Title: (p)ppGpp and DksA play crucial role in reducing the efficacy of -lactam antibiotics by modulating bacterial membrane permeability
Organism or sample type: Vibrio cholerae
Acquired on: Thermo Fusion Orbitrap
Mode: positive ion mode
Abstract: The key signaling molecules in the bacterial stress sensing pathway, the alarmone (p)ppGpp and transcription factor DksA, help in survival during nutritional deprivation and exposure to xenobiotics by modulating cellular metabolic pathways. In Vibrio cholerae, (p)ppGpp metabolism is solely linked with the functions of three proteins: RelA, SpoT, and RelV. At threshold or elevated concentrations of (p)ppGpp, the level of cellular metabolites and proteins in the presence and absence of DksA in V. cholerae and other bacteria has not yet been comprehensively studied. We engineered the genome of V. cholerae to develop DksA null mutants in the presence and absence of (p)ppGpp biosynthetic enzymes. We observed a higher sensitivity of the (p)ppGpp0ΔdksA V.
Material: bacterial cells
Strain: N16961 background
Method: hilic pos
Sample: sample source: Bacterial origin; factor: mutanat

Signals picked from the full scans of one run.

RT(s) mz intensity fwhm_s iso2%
321 298.116 1.2e4 11 -
321 162.076 1.0e4 11 -
321 757.884 9.6e3 20 -
321 778.813 9.4e3 18 -
321 450.585 9.4e3 23 -
321 466.558 8.5e3 11 -
321 536.496 7.9e3 20 -
321 618.325 7.7e3 9 -
321 203.086 7.6e3 46 -
321 792.791 6.8e3 20 -
321 672.382 6.3e3 25 -
321 755.887 5.9e3 7 -
321 802.776 5.7e3 16 -
321 444.593 5.5e3 25 -
321 612.426 5.3e3 16 -
321 358.681 5.1e3 13 -
321 130.098 4.9e3 11 -
323 219.134 2.0e4 16 -
323 139.112 1.9e4 223 -
323 794.787 1.4e4 23 -
323 817.714 1.3e4 30 -
323 838.643 1.2e4 25 -
323 522.520 1.2e4 23 -
323 374.655 1.1e4 29 -
323 520.523 1.0e4 21 -
323 799.743 9.5e3 23 -
323 803.737 9.5e3 36 -
323 801.740 9.3e3 36 -
323 432.614 8.8e3 21 -
323 580.478 8.8e3 27 -
323 598.450 8.0e3 18 -
323 524.518 7.8e3 27 -
323 452.322 7.4e3 133 -
323 670.385 6.8e3 21 -
325 517.143 3.5e4 12 -
325 185.128 2.3e4 9 -
325 398.169 1.7e4 14 -
325 824.666 1.1e4 20 -
325 502.287 1.1e4 9 -
325 822.669 9.7e3 27 -
325 406.111 9.2e3 9 -
325 222.796 9.0e3 14 -
325 596.453 8.9e3 27 -
325 843.599 8.9e3 21 -
325 290.171 8.3e3 16 -
325 436.125 8.0e3 9 -
325 280.163 8.0e3 32 -
325 820.672 7.2e3 27 -
325 276.155 7.1e3 9 -
325 866.525 7.0e3 21 -
325 594.456 6.9e3 21 -
325 504.549 6.7e3 20 -
325 431.250 6.7e3 9 -
325 656.409 6.3e3 18 -
325 582.476 6.3e3 20 -
325 543.314 6.1e3 9 -
325 654.411 5.9e3 13 -
325 508.544 5.4e3 13 -
325 187.126 4.9e3 28 -
327 260.761 3.0e4 34 -
327 886.524 2.9e4 9 -
327 189.123 2.8e4 9 -
327 470.579 2.3e4 27 -
327 392.652 1.3e4 16 -
327 269.161 1.1e4 11 -
327 224.793 9.5e3 36 -
327 506.546 7.5e3 25 -
327 430.616 7.1e3 43 -
327 191.887 6.9e3 37 -
327 324.711 6.4e3 16 -
327 376.678 5.8e3 23 -
327 306.740 4.3e3 12 -
328 159.113 6.6e4 11 -
328 277.062 5.1e4 7 -
328 394.649 2.7e4 18 -
328 338.688 2.6e4 30 -
328 410.623 2.5e4 18 -
328 148.097 2.1e4 11 -
328 468.582 2.1e4 20 -
328 412.621 2.0e4 28 -
328 484.556 1.7e4 28 -
328 264.756 1.7e4 18 -
328 542.514 1.7e4 12 -
328 546.509 1.6e4 12 -
328 148.060 1.5e4 12 -
328 488.551 1.4e4 16 -
328 454.605 1.4e4 14 -
328 620.442 1.3e4 11 -
328 138.055 1.3e4 11 -
328 317.182 1.2e4 21 -
328 408.626 1.2e4 28 -
328 452.608 1.1e4 34 -
328 616.447 1.1e4 9 -
328 414.618 1.1e4 18 -
328 189.890 1.0e4 27 -
328 562.483 1.0e4 11 -
328 380.673 9.6e3 23 -
328 696.371 7.7e3 12 -
328 692.377 7.6e3 16 -
328 604.468 7.6e3 11 -
328 456.603 7.6e3 23 -
328 678.401 7.4e3 9 -
328 363.710 7.0e3 12 -
328 622.439 6.3e3 9 -
328 676.403 6.2e3 7 -
328 638.413 5.9e3 7 -
328 256.264 5.4e3 36 -
328 450.611 5.3e3 12 -
328 178.123 5.3e3 16 -
328 710.348 5.2e3 9 -
328 217.107 4.8e3 11 -
328 158.118 4.4e3 14 -
330 198.087 5.8e4 7 -
330 336.691 4.3e4 28 -
330 262.758 3.8e4 32 -
330 114.894 3.8e4 36 -
330 320.717 3.2e4 28 -
330 334.693 2.9e4 28 -
330 396.647 2.0e4 27 -
330 246.784 2.0e4 28 -
330 322.714 2.0e4 30 -
330 318.720 2.0e4 30 -
330 244.787 1.9e4 30 -
330 486.553 1.8e4 20 -
330 544.512 1.6e4 27 -
330 560.486 1.4e4 18 -
330 558.489 1.3e4 27 -
330 347.193 1.3e4 12 -
330 472.577 1.3e4 18 -
330 466.585 1.2e4 18 -
330 618.444 1.2e4 32 -
330 378.675 1.2e4 16 -
330 155.082 1.1e4 7 -
330 537.241 1.1e4 9 -
330 528.538 1.1e4 16 -
330 398.644 1.0e4 16 -
330 694.374 1.0e4 12 -
330 526.541 9.6e3 14 -
330 634.418 9.4e3 27 -
330 602.471 9.2e3 11 -
330 248.781 9.0e3 46 -
330 482.559 8.8e3 37 -
330 636.416 8.7e3 11 -
330 170.854 8.5e3 55 -
330 600.473 8.2e3 11 -
330 331.198 7.8e3 11 -
330 530.535 7.8e3 16 -
330 632.421 7.2e3 14 -
330 139.148 7.0e3 124 -
330 548.507 6.0e3 14 -
330 290.269 5.9e3 163 -
330 680.398 5.6e3 9 -
330 474.574 5.5e3 12 -
330 361.712 5.1e3 11 -
330 540.517 4.9e3 12 -
332 193.998 4.2e4 9 -
332 286.176 2.2e4 18 -
332 178.024 2.0e4 9 -
332 228.171 2.0e4 9 -
332 186.828 1.9e4 32 -
332 340.686 9.9e3 27 -
332 304.743 8.9e3 30 -
332 139.915 8.7e3 36 -
332 525.281 8.1e3 14 -
332 134.118 7.3e3 12 -
332 593.366 7.1e3 12 -
332 287.780 7.0e3 28 -
332 130.086 6.6e3 20 -
332 115.075 6.4e3 14 -
332 174.149 6.1e3 14 -
332 195.996 6.0e3 7 -
332 418.230 5.7e3 9 -
332 289.237 5.7e3 20 -
332 172.851 5.6e3 14 -
332 204.159 5.5e3 11 -
334 473.265 5.3e4 18 -
334 165.055 5.0e4 9 -
334 136.076 3.8e4 9 -
334 129.102 2.3e4 9 -
334 117.114 1.8e4 7 -
334 257.993 1.5e4 9 -
334 123.044 1.0e4 7 -
334 315.952 9.0e3 9 -
334 662.318 7.8e3 7 -
334 263.249 6.1e3 39 -
334 347.736 4.6e3 11 -
336 215.139 6.6e4 9 -
336 730.167 2.6e4 11 -
336 175.144 1.9e4 14 -
336 530.791 1.2e4 12 -
336 548.762 7.6e3 11 -
336 206.967 7.4e3 7 -
336 722.510 6.9e3 11 -
336 620.697 6.6e3 11 -
336 302.746 6.4e3 23 -
336 474.830 5.9e3 7 -
336 183.061 5.4e3 30 -
336 221.138 4.5e3 18 -
337 205.118 2.6e4 5 -
337 265.915 1.4e4 9 -
337 144.102 1.0e4 11 -
337 333.177 9.4e3 21 -
337 212.038 7.8e3 9 -
337 343.198 7.6e3 20 -
337 199.108 5.3e3 7 -
339 191.982 5.7e4 11 -
339 306.996 3.6e4 12 -
339 396.902 3.2e4 12 -
339 269.040 2.4e4 12 -
339 384.153 2.2e4 11 -
339 176.008 2.1e4 9 -
339 470.835 2.1e4 12 -
339 380.928 2.0e4 12 -
339 398.900 1.9e4 12 -
339 362.121 1.8e4 7 -
339 472.832 1.7e4 12 -
339 130.098 1.6e4 9 -
339 214.039 1.5e4 9 -
339 546.765 1.4e4 12 -
339 665.317 1.3e4 7 -
339 454.861 1.2e4 11 -
339 173.021 1.1e4 9 -
339 117.068 1.0e4 7 -
339 528.793 9.3e3 11 -
339 422.109 9.0e3 11 -
339 220.154 8.8e3 11 -
339 544.767 8.6e3 9 -
339 193.981 8.4e3 7 -
339 142.086 7.7e3 18 -
339 99.081 6.4e3 44 -
339 254.186 6.2e3 11 -
339 293.175 6.0e3 12 -
339 160.116 5.4e3 14 -
339 281.197 5.4e3 11 -
339 128.071 5.4e3 43 -
339 618.700 4.6e3 9 -
341 185.128 6.9e4 9 -
341 244.166 6.2e4 9 -
341 203.139 2.6e4 9 -
341 316.187 2.1e4 7 -
341 98.975 1.9e4 36 -
341 153.979 1.3e4 11 -
341 195.005 1.3e4 9 -
341 456.858 1.2e4 11 -
341 212.925 1.1e4 9 -
341 168.102 9.5e3 11 -
341 98.984 9.0e3 9 -
341 382.926 8.8e3 12 -
341 604.723 8.3e3 9 -
341 199.169 7.1e3 133 -
341 678.656 5.5e3 9 -
343 165.051 5.3e4 50 17
343 127.050 4.9e4 9 -
343 173.985 4.1e4 9 -
343 310.902 3.1e4 11 -
343 172.956 2.9e4 9 -
343 99.092 1.9e4 21 -
343 921.507 1.9e4 9 -
343 726.112 1.7e4 9 -
343 154.977 1.7e4 12 -
343 417.235 1.2e4 14 -
343 259.227 1.2e4 209 -
343 175.985 1.2e4 18 -
343 764.068 1.1e4 7 -
343 255.145 1.1e4 18 -
343 175.108 1.0e4 7 -
343 222.112 9.6e3 43 -
343 174.953 9.3e3 7 -
343 171.113 8.0e3 25 -
343 298.725 7.7e3 7 -
343 127.098 7.6e3 23 -
343 154.005 7.5e3 48 -
343 447.245 6.6e3 21 -
343 212.139 5.7e3 20 -
344 158.092 3.2e4 7 -
344 120.102 1.7e4 7 -
344 278.956 9.1e3 20 -
344 474.256 7.7e3 25 -
344 166.052 7.6e3 46 -
344 152.107 7.0e3 12 -
344 115.087 6.7e3 18 -
344 374.655 6.4e3 12 -
344 296.928 5.5e3 14 -
344 151.097 5.4e3 41 -
344 205.086 4.9e3 46 -
346 200.023 6.6e4 37 -
346 234.917 6.6e4 25 -
346 158.013 6.1e4 50 -
346 104.107 5.2e4 11 -
346 218.943 4.2e4 25 -
346 196.952 3.0e4 27 -
346 160.901 2.3e4 11 -
346 120.966 2.0e4 28 -
346 122.925 1.9e4 32 -
346 180.978 1.5e4 23 -
346 236.915 1.4e4 28 -
346 686.404 1.3e4 11 -
346 145.097 1.0e4 20 -
346 278.953 9.4e3 32 -
346 460.240 9.1e3 16 -
346 124.024 8.6e3 52 -
346 242.795 8.1e3 23 -
346 203.081 7.6e3 46 -
346 199.206 6.7e3 76 -
346 357.240 6.7e3 43 -
346 118.123 6.5e3 27 -
346 202.969 5.6e3 18 -
346 213.934 5.4e3 25 -
346 143.995 5.3e3 28 -
346 318.725 5.3e3 14 -
346 270.885 5.2e3 12 -
346 488.272 5.1e3 21 -
346 185.021 4.9e3 20 -
346 170.129 4.7e3 11 -
348 176.875 4.4e4 11 -
348 94.930 3.1e4 23 -
348 294.929 2.9e4 27 -
348 132.150 2.8e4 23 -
348 230.150 2.6e4 14 -
348 453.168 2.3e4 25 -
348 146.165 1.9e4 25 -
348 408.762 1.8e4 7 -
348 178.873 1.2e4 11 -
348 142.035 1.2e4 57 -
348 246.181 1.2e4 11 -
348 227.223 1.2e4 35 -
348 199.039 1.1e4 46 -
348 213.207 9.9e3 27 -
348 284.053 9.8e3 14 -
348 144.150 8.4e3 28 -
348 300.202 8.4e3 64 -
348 324.301 8.2e3 7 -
348 246.097 8.2e3 11 -
348 220.941 8.1e3 27 -
348 220.902 8.1e3 23 -
348 188.128 7.7e3 18 -
348 301.133 7.5e3 9 -
348 316.920 6.7e3 18 -
348 332.894 6.2e3 20 -
348 116.986 5.2e3 32 -
348 343.225 5.2e3 32 -
348 218.034 4.4e3 11 -
350 222.941 6.5e4 7 -
350 263.070 3.8e4 9 -
350 147.076 2.9e4 7 -
350 260.897 2.8e4 7 -
350 334.829 2.8e4 7 -
350 206.967 2.4e4 7 -
350 318.855 2.3e4 5 -
350 476.188 1.7e4 7 -
350 296.873 1.4e4 9 -
350 414.215 1.2e4 16 -
350 199.157 1.1e4 12 -
350 299.014 1.1e4 11 -
350 337.314 9.0e3 92 -
350 184.046 8.8e3 44 -
350 397.306 7.2e3 9 -
350 198.160 6.4e3 18 -
350 129.139 6.3e3 20 -
350 553.369 6.0e3 12 -
350 131.118 4.7e3 23 -
351 314.988 2.9e4 12 -
351 209.128 2.6e4 7 -
351 514.144 2.4e4 7 -
351 463.240 2.3e4 7 -
351 236.149 2.0e4 16 -
351 206.048 1.7e4 7 -
351 243.134 1.5e4 7 -
351 403.219 1.2e4 9 -
351 388.921 8.0e3 12 -
351 433.229 7.9e3 7 -
351 409.272 7.5e3 23 -
351 264.181 7.0e3 9 -
351 293.234 6.6e3 11 -
351 169.037 6.2e3 32 -
351 112.087 5.9e3 7 -
351 302.255 5.0e3 16 -
351 390.918 4.7e3 9 -
353 232.902 6.3e4 7 -
353 306.834 3.8e4 5 -
353 268.878 3.5e4 5 -
353 332.182 3.0e4 9 -
353 362.192 2.0e4 11 -
353 429.234 1.9e4 9 -
353 364.793 1.8e4 7 -
353 366.790 1.7e4 7 -
353 130.098 1.6e4 66 -
353 192.159 1.5e4 12 -
353 380.767 1.4e4 7 -
353 184.144 1.4e4 39 -
353 175.163 1.1e4 35 -
353 274.213 9.8e3 11 -
353 200.128 9.7e3 7 -
353 180.150 9.5e3 14 -
353 415.219 7.4e3 11 -
353 280.162 6.8e3 14 -
353 839.288 5.0e3 11 -
355 331.180 3.9e4 9 -
355 207.098 2.8e4 9 -
355 542.069 2.8e4 7 -
